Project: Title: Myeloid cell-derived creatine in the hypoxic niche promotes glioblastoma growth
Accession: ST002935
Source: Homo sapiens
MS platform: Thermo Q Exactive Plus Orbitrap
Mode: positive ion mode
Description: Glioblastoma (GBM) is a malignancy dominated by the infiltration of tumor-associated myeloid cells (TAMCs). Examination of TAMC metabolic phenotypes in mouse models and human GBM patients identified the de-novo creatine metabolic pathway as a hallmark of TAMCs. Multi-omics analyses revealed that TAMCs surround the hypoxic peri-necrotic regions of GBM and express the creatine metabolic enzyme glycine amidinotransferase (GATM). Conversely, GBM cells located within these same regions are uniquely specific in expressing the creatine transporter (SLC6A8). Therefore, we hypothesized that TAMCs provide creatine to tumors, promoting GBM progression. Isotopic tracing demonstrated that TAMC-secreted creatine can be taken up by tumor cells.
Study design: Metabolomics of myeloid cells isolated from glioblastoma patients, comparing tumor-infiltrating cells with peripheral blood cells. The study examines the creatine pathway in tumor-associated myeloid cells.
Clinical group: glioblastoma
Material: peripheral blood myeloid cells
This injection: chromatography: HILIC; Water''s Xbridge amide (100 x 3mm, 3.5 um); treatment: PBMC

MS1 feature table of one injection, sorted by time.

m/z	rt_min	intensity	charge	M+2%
85.067	2.70	2.0e4	-	-
702.212	2.76	3.6e5	1	-
679.362	2.76	3.5e5	1	-
663.453	2.76	3.0e5	1	-
683.462	2.76	2.7e5	1	-
553.390	2.76	2.3e5	-	-
701.408	2.76	2.2e5	1	-
776.231	2.76	2.0e5	1	58
596.419	2.76	1.8e5	-	-
616.515	2.76	1.7e5	-	-
564.429	2.76	1.7e5	-	-
711.493	2.76	1.2e5	-	-
670.467	2.76	8.9e4	-	-
705.210	2.76	6.9e4	-	-
663.364	2.76	5.5e4	-	-
536.166	2.76	4.2e4	-	-
637.303	2.80	3.0e5	-	-
588.484	2.80	2.9e5	-	-
72.703	2.80	2.7e5	-	-
575.489	2.80	2.6e5	-	-
60.045	2.80	1.9e5	-	-
72.701	2.80	1.3e5	-	-
548.435	2.80	1.2e5	-	-
83.069	2.80	2.2e4	-	-
585.358	2.83	6.7e4	-	-
673.344	2.83	3.3e4	-	-
440.409	2.88	2.8e5	-	-
393.335	2.92	3.0e5	-	-
339.203	2.92	2.7e5	-	-
87.718	2.95	3.8e5	-	-
87.716	2.95	3.7e5	-	-
98.571	2.95	3.6e5	-	-
421.317	2.95	3.2e5	-	-
94.053	2.98	3.0e5	-	-
300.201	2.98	2.0e5	-	-
833.064	3.01	3.1e5	-	-
384.216	3.04	2.8e5	-	-
479.359	3.04	2.3e5	-	-
863.073	3.04	1.8e5	-	-
206.077	3.07	3.9e5	-	-
